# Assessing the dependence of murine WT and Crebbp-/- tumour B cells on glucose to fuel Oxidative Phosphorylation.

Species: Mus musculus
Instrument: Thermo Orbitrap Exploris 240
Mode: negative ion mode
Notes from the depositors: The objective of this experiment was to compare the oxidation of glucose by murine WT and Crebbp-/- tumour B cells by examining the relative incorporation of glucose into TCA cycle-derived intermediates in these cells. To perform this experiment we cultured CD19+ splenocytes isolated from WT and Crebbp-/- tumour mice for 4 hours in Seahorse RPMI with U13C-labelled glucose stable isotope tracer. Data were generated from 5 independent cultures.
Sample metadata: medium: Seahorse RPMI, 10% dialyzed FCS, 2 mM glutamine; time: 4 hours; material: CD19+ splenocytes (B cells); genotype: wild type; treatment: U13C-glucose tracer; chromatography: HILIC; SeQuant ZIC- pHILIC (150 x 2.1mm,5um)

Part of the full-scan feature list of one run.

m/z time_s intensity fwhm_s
270.889 517 6.7e4 5
442.962 517 3.5e4 24
368.871 517 3.3e4 13
370.869 518 4.8e4 24
280.903 518 3.4e4 26
167.054 518 3.1e4 10
225.077 518 3.1e4 61
76.970 519 4.5e5 40
96.977 519 1.8e5 143
313.931 519 1.3e5 28
220.936 519 5.0e4 28
366.035 519 4.8e4 25
171.006 519 4.7e4 9
254.907 519 3.0e4 15
310.902 520 2.3e5 24
208.935 520 1.6e5 28
233.924 520 1.4e5 26
286.912 520 6.8e4 26
558.064 520 6.5e4 9
140.978 520 3.7e4 29
172.962 520 3.2e4 22
195.051 520 3.0e4 38
311.902 521 5.4e4 24
312.972 521 4.7e4 39
335.902 521 4.5e4 26
172.953 521 3.4e4 24
94.982 522 8.4e4 6
240.022 522 5.2e4 30
266.038 522 4.4e4 30
250.948 522 3.9e4 30
563.081 522 3.8e4 8
288.909 522 3.3e4 25
277.931 522 3.2e4 30
127.051 522 3.2e4 52
173.957 523 5.1e5 25
206.047 523 3.6e5 30
292.891 523 1.7e5 24
122.025 523 1.1e5 12
258.921 523 9.4e4 30
118.051 523 6.2e4 35
134.973 523 5.5e4 27
288.058 523 5.3e4 28
229.083 523 4.7e4 8
410.042 523 3.1e4 26
284.024 523 3.0e4 24
77.970 523 3.0e4 53
234.921 524 1.0e5 25
358.880 524 5.6e4 27
80.012 524 4.7e4 34
284.053 524 4.6e4 37
312.899 524 3.7e4 23
293.891 524 3.7e4 23
276.932 525 1.4e5 30
328.045 525 5.3e4 10
234.932 525 4.3e4 26
320.895 525 4.1e4 28
421.041 525 3.0e4 21
100.986 526 1.5e5 39
312.011 526 1.2e5 26
470.009 526 5.0e4 28
197.958 526 3.9e4 51
336.898 527 1.5e5 30
323.029 527 9.8e4 12
491.991 527 3.1e4 27
253.050 527 2.9e4 7
122.968 528 1.0e5 29
411.090 528 8.2e4 34
174.962 528 8.2e4 25
328.925 528 6.4e4 30
204.913 528 4.0e4 25
155.947 529 9.6e4 25
292.016 529 3.8e4 29
147.030 530 5.7e5 44
612.095 530 3.2e5 8
228.932 530 8.3e4 25
628.057 530 7.9e4 8
609.084 530 5.2e4 8
412.074 530 3.4e4 34
301.023 530 3.2e4 152
174.955 530 3.2e5 27
606.074 530 3.1e5 8
611.091 530 1.4e5 8
617.111 530 1.2e5 8
634.077 530 6.5e4 9
377.983 530 4.8e4 25
610.088 530 3.6e4 7
193.014 530 3.5e4 42
337.898 530 3.5e4 28
633.073 530 3.5e4 8
244.906 530 3.4e4 23
398.873 530 3.2e4 24
207.050 530 3.1e4 17
616.108 530 3.0e4 6
90.971 531 2.5e5 39
377.142 531 1.3e5 30
239.017 531 1.2e5 9
162.960 531 9.9e4 25
298.914 531 8.8e4 28
172.000 531 3.8e4 100
581.262 531 3.7e4 36
261.132 531 3.6e4 30
421.168 531 3.6e4 29
382.995 531 3.4e4 26
342.135 531 3.4e4 37
650.038 531 3.3e4 7
210.028 531 3.2e4 4
406.902 532 1.0e5 27
290.029 532 8.7e4 28
268.071 532 5.6e4 28
172.954 532 3.4e4 25
250.037 533 1.3e5 30
272.019 533 1.0e5 26
180.958 533 5.8e4 26
140.966 533 4.0e4 27
199.056 533 3.7e4 13
148.033 533 3.4e4 59
239.034 534 2.1e5 9
156.943 534 1.0e5 28
188.939 534 7.8e4 26
261.016 534 6.2e4 8
371.966 534 3.1e4 24
281.151 534 3.1e4 36
355.098 535 8.2e4 29
262.907 535 5.5e4 22
166.957 535 4.6e4 27
134.047 535 4.5e4 52
170.102 535 4.4e4 31
196.936 535 3.1e4 20
343.063 536 1.9e5 31
222.915 536 1.0e5 27
264.037 536 3.1e4 24
184.968 537 3.6e4 29
140.012 538 3.0e5 3
448.004 538 1.3e5 9
74.994 538 6.5e4 36
659.093 538 3.4e4 6
453.021 538 3.3e4 8
637.110 538 3.3e4 9
179.056 540 5.2e5 8
101.024 540 5.2e5 12
351.037 540 7.6e4 8
185.076 540 6.1e4 9
179.992 540 5.2e4 4
396.956 540 3.3e4 9
391.029 540 3.0e4 5
431.039 541 2.3e5 19
103.004 541 5.2e4 36
301.934 541 4.2e4 7
94.993 541 3.8e4 140
279.964 541 3.6e4 7
257.982 541 3.4e4 8
201.986 542 2.0e5 8
329.055 542 1.5e5 8
324.995 542 1.2e5 6
195.969 542 9.6e4 8
235.962 542 8.8e4 8
267.958 542 7.7e4 8
361.007 542 7.4e4 7
346.977 542 7.0e4 6
399.940 542 6.9e4 7
253.050 542 6.3e4 7
321.963 542 5.8e4 7
239.971 542 5.8e4 8
589.023 542 5.2e4 8
402.972 542 4.3e4 6
562.188 542 4.1e4 6
347.040 542 4.0e4 6
317.948 542 3.9e4 5
261.996 542 3.1e4 6
161.994 543 2.1e5 8
422.050 543 1.1e5 4
318.978 543 8.5e4 6
655.120 543 7.7e4 5
380.990 543 7.1e4 6
320.075 543 6.7e4 6
318.987 543 6.1e4 5
223.994 543 5.9e4 7
536.082 543 5.8e4 7
503.999 543 5.8e4 8
219.984 543 4.9e4 7
485.988 543 4.2e4 4
466.002 543 4.1e4 12
324.982 543 3.9e4 6
487.996 543 3.7e4 5
677.103 543 3.7e4 4
429.077 543 3.6e4 7
160.025 543 3.5e4 8
380.952 543 3.0e4 6
272.883 544 4.0e5 5
195.906 544 3.9e5 5
444.032 544 3.7e5 5
340.998 544 2.4e5 6
391.954 544 1.9e5 6
373.944 544 1.6e5 6
466.014 544 1.5e5 6
514.101 544 1.4e5 6
492.119 544 1.3e5 6
273.883 544 9.8e4 5
585.051 544 9.8e4 5
296.966 544 9.4e4 5
355.933 544 8.7e4 6
607.033 544 7.5e4 4
350.860 544 7.3e4 5
239.937 544 7.2e4 4
373.081 544 7.1e4 8
633.138 544 6.5e4 5
297.963 544 6.5e4 5
180.004 544 6.4e4 7
563.069 544 6.2e4 4
340.960 544 6.1e4 6
459.997 544 5.6e4 5
464.006 544 5.5e4 4
444.971 544 4.5e4 4
263.942 544 4.5e4 6
481.979 544 4.1e4 4
218.989 544 3.8e4 5
196.905 544 3.8e4 7
241.960 544 3.7e4 5
177.040 544 3.6e4 12
313.977 545 1.5e5 6
252.924 546 6.1e5 3
259.971 546 3.9e5 4
139.007 546 2.9e5 47
297.955 546 2.9e5 4
400.990 546 2.3e5 3
333.059 546 1.4e5 4
219.978 546 1.1e5 6
275.936 546 7.4e4 8
281.953 546 6.3e4 7
422.972 546 6.1e4 5
428.028 546 5.2e4 16
88.988 546 3.1e4 8
357.947 546 3.1e5 4
455.924 546 2.0e5 4
449.077 546 9.0e4 4
204.051 546 4.9e4 9
430.036 546 3.1e4 11
96.960 547 2.3e5 4
335.966 547 2.1e5 4
555.865 547 1.8e5 5
553.901 547 1.3e5 3
523.999 547 1.3e5 11
574.962 547 1.1e5 4
307.007 547 5.3e4 49
531.919 548 6.0e5 6
433.942 548 3.7e5 6
651.879 548 1.5e5 4
653.842 548 1.4e5 5
749.856 548 1.3e5 4
847.833 548 7.6e4 6
729.316 548 5.7e4 4
621.976 548 4.8e4 17
91.022 549 5.1e5 112
629.896 549 4.0e5 6
197.895 549 3.6e5 5
727.874 549 2.9e5 7
825.850 549 1.9e5 7
849.795 549 8.0e4 6
96.956 549 5.9e4 9
790.277 549 5.8e4 7
766.331 549 5.3e4 7
804.329 550 1.4e5 7
490.881 550 1.0e5 16
852.283 550 9.6e4 6
793.799 550 9.0e4 11
416.843 550 7.6e4 17
717.343 550 7.2e4 4
815.320 550 6.7e4 5
73.231 550 6.5e4 7
653.756 550 6.2e4 7
96.977 550 5.6e4 8
853.318 550 4.8e4 6
767.313 550 4.7e4 5
235.170 550 4.2e4 44
816.302 550 4.1e4 5
199.061 550 3.5e4 12
742.333 551 2.2e5 9
514.828 551 2.1e5 17
392.904 551 1.9e5 16
755.341 551 1.0e5 6
693.344 551 8.0e4 7
132.946 551 6.6e4 10
784.812 551 6.0e4 8
287.008 551 4.0e4 29
153.072 551 3.9e4 13
126.020 551 3.5e4 77
198.893 552 3.1e5 5
398.886 552 2.1e5 15
198.899 552 1.6e5 6
889.298 552 1.0e5 8
588.858 552 9.7e4 12
165.021 552 8.1e4 11
802.348 552 6.3e4 16
706.352 552 4.7e4 8
876.280 552 3.5e4 7
169.060 552 3.1e4 4
840.310 553 3.3e5 8
880.785 553 2.3e5 8
316.869 553 2.0e5 12
634.746 553 8.9e4 9
390.894 553 8.5e4 6
790.375 553 7.3e4 8
73.231 553 6.6e4 7
744.810 553 6.5e4 16
803.294 553 5.8e4 6
92.022 553 4.2e4 33
103.040 553 3.4e4 6
185.046 553 3.0e4 5
782.808 554 5.8e5 8
791.321 554 4.3e5 8
513.822 554 3.1e5 19
806.754 554 2.0e5 15
133.014 554 2.0e5 3
708.776 554 1.5e5 14
176.931 554 1.5e5 10
732.723 554 1.5e5 9
514.818 554 1.2e5 16
722.778 554 8.2e4 22
495.866 554 7.2e4 12
226.929 554 6.6e4 18
397.890 554 6.2e4 9
280.848 554 5.4e4 14
391.905 554 3.9e4 15
76.093 554 3.4e4 7
194.961 554 3.2e4 9
125.036 554 3.1e4 62
111.045 554 3.1e4 7
287.990 554 3.0e4 25
183.103 554 3.0e4 7
298.858 555 2.6e5 12
496.863 555 2.4e5 15
176.941 555 1.4e5 13
842.787 555 9.7e4 8
301.006 555 7.9e4 512
286.011 555 4.2e4 22
741.387 555 4.1e4 13
780.730 555 4.0e4 13
217.066 555 3.4e4 23
194.900 556 3.1e5 4
194.951 556 2.2e5 9
112.999 556 1.2e5 356
165.058 556 1.0e5 19
820.756 556 6.4e4 18
140.977 556 5.3e4 12
636.796 556 4.3e4 21
731.740 556 4.0e4 22
594.840 556 3.2e4 9
226.007 556 3.2e4 20
652.756 557 2.2e5 21
797.942 557 8.2e4 17
755.801 557 5.8e4 17
185.112 557 4.6e4 145
854.761 557 3.7e4 10
625.934 557 3.6e4 22
734.773 557 3.5e4 9
99.028 557 3.2e4 19
706.814 558 3.0e5 22
756.783 558 8.1e4 13
554.779 558 6.1e4 34
166.041 558 3.7e4 56
124.122 558 3.4e4 79
197.155 558 3.1e4 7
105.019 558 3.0e4 9
804.791 559 1.5e5 19
805.772 559 9.9e4 12
826.773 559 6.2e4 18
112.015 559 3.7e4 11
336.884 559 3.6e4 11
328.983 559 3.0e4 29
265.043 559 3.0e4 7
624.800 560 2.1e5 30
699.965 560 1.1e5 25
767.774 560 8.4e4 14
750.733 560 8.3e4 17
768.755 560 6.6e4 18
817.744 560 6.3e4 18
96.977 560 3.8e4 18
72.993 560 3.8e4 41
116.007 560 3.4e4 7
692.300 560 3.3e4 15
526.823 560 1.4e5 34
230.991 560 1.2e5 9
718.786 560 1.0e5 12
816.762 560 7.5e4 11
538.819 560 7.1e4 9
669.797 560 5.6e4 23
238.977 560 4.7e4 10
850.717 560 4.2e4 25
182.046 560 4.2e4 83
166.016 560 4.0e4 59
195.997 560 3.9e4 78
601.988 561 3.9e5 37
445.053 561 1.8e5 7
428.856 561 1.2e5 39
300.026 561 5.3e4 92
779.747 561 5.2e4 24
778.764 561 4.7e4 14
298.047 561 4.4e4 47
608.836 562 4.6e5 27
633.763 562 5.3e4 17
